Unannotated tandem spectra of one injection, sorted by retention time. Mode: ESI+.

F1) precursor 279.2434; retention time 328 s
mz 81.0737 abund 17 / mz 93.0741 abund 25 / mz 95.0892 abund 33 / mz 105.0741 abund 12 / mz 107.0901 abund 15 / mz 109.0691 abund 10 / mz 109.1043 abund 20 / mz 119.0887 abund 10 / mz 121.1067 abund 12 / mz 123.0865 abund 10 /
mz 123.1235 abund 12 / mz 135.1229 abund 11 / mz 145.1069 abund 12 / mz 149.1030 abund 11 / mz 149.1362 abund 11 / mz 261.2300 abund 16 / mz 277.1527 abund 24 / mz 277.1887 abund 100

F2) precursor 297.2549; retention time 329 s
mz 81.0736 abund 11 / mz 83.0887 abund 5 / mz 93.0737 abund 11 / mz 95.0891 abund 8 / mz 107.0891 abund 7 / mz 109.1057 abund 9 / mz 111.0854 abund 6 / mz 121.1047 abund 9 / mz 133.0741 abund 5 / mz 135.1226 abund 6 /
mz 149.1405 abund 6 / mz 168.1456 abund 6 / mz 168.1823 abund 7 / mz 197.0192 abund 5 / mz 215.0300 abund 7 / mz 225.2144 abund 7 / mz 280.2753 abund 100 / mz 281.2795 abund 19

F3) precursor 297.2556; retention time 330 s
mz 79.0576 abund 4 / mz 81.0728 abund 8 / mz 83.0880 abund 7 / mz 93.0733 abund 9 / mz 95.0884 abund 15 / mz 105.0745 abund 6 / mz 109.1049 abund 8 / mz 121.1067 abund 9 / mz 133.0713 abund 9 / mz 135.1221 abund 9 /
mz 149.1380 abund 4 / mz 168.1839 abund 8 / mz 215.0344 abund 4 / mz 252.2793 abund 7 / mz 280.2761 abund 100 / mz 281.2776 abund 24

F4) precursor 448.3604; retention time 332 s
mz 121.1066 abund 1 / mz 125.1024 abund 1 / mz 133.0707 abund 2 / mz 153.0470 abund 6 / mz 159.1238 abund 1 / mz 180.1093 abund 1 / mz 213.1205 abund 1 / mz 298.2845 abund 1 / mz 402.3509 abund 1 / mz 412.3353 abund 1 /
mz 428.3320 abund 2 / mz 429.3240 abund 1 / mz 430.3489 abund 9 / mz 431.3497 abund 3 / mz 432.3383 abund 1 / mz 445.2987 abund 2 / mz 446.3456 abund 12 / mz 448.3604 abund 100

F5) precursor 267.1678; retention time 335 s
mz 93.0727 abund 12 / mz 95.0901 abund 4 / mz 98.9908 abund 12 / mz 161.0033 abund 5 / mz 209.0743 abund 4 / mz 215.0332 abund 8 / mz 224.1366 abund 4 / mz 249.1545 abund 16 / mz 265.1507 abund 9 / mz 267.1671 abund 100

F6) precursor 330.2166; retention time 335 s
mz 81.0729 abund 4 / mz 83.0901 abund 3 / mz 93.0729 abund 6 / mz 95.0906 abund 3 / mz 105.0376 abund 18 / mz 107.0895 abund 4 / mz 109.1062 abund 3 / mz 121.1065 abund 4 / mz 135.1212 abund 3 / mz 137.1374 abund 3 /
mz 149.0656 abund 70 / mz 150.0674 abund 3 / mz 328.2812 abund 3 / mz 330.2170 abund 100

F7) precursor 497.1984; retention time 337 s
mz 89.0638 abund 1 / mz 109.1073 abund 1 / mz 133.0915 abund 2 / mz 151.1184 abund 1 / mz 157.0907 abund 1 / mz 180.1079 abund 1 / mz 233.0884 abund 18 / mz 234.0914 abund 2 / mz 261.1208 abund 5 / mz 305.1135 abund 2 /
mz 381.1094 abund 17 / mz 381.3274 abund 1 / mz 382.1123 abund 4 / mz 408.2614 abund 1 / mz 447.2584 abund 1 / mz 494.3041 abund 1 / mz 495.3123 abund 4 / mz 497.1975 abund 100

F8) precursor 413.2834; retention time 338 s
mz 135.1223 abund 1 / mz 147.1231 abund 1 / mz 215.1887 abund 1 / mz 245.0789 abund 1 / mz 335.2062 abund 1 / mz 337.2215 abund 1 / mz 351.2037 abund 1 / mz 353.2180 abund 2 / mz 355.2739 abund 1 / mz 356.2839 abund 1 /
mz 357.2833 abund 1 / mz 371.2273 abund 1 / mz 392.2618 abund 1 / mz 392.7649 abund 1 / mz 401.7695 abund 1 / mz 410.2794 abund 1 / mz 411.2761 abund 2 / mz 413.2837 abund 100

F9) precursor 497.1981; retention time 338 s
mz 233.0888 abund 29 / mz 234.0922 abund 3 / mz 261.1207 abund 4 / mz 277.0797 abund 2 / mz 381.1102 abund 29 / mz 381.3310 abund 2 / mz 382.1151 abund 7 / mz 495.3128 abund 2 / mz 497.1985 abund 100

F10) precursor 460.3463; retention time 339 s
mz 109.0692 abund 5 / mz 144.0721 abund 16 / mz 162.0833 abund 24 / mz 280.2756 abund 14 / mz 298.2872 abund 100 / mz 299.2907 abund 22 / mz 334.2892 abund 6 / mz 335.2733 abund 6 / mz 340.2995 abund 15 / mz 347.2727 abund 6 /
mz 352.2999 abund 17 / mz 370.3114 abund 7 / mz 394.3119 abund 5 / mz 412.3234 abund 14 / mz 424.3239 abund 9 / mz 442.3351 abund 18 / mz 443.3379 abund 5 / mz 460.3470 abund 53

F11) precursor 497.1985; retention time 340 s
mz 129.0581 abund 3 / mz 133.0910 abund 1 / mz 233.0889 abund 23 / mz 234.0918 abund 3 / mz 261.1209 abund 4 / mz 277.0803 abund 9 / mz 278.0826 abund 1 / mz 375.1591 abund 3 / mz 381.1109 abund 25 / mz 381.3329 abund 1 /
mz 382.1149 abund 6 / mz 399.3437 abund 1 / mz 408.2589 abund 1 / mz 495.3103 abund 2 / mz 497.1992 abund 100

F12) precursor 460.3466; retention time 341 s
mz 114.0601 abund 5 / mz 126.0608 abund 5 / mz 144.0719 abund 17 / mz 162.0835 abund 27 / mz 280.2758 abund 16 / mz 298.2873 abund 100 / mz 299.2904 abund 23 / mz 334.2885 abund 6 / mz 340.2995 abund 17 / mz 347.2740 abund 6 /
mz 352.3003 abund 16 / mz 370.3109 abund 8 / mz 394.3116 abund 5 / mz 412.3240 abund 14 / mz 424.3249 abund 10 / mz 442.3355 abund 17 / mz 443.3378 abund 6 / mz 460.3470 abund 55

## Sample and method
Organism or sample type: Homo sapiens
MS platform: impact
Run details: method: C18 reverse phase, positive ESI, Bruker Maxis Impact; extract: methanol-water (1:1); clinical group: type 1 diabetes; material: feces
Title: SEED Grants - - Fecal
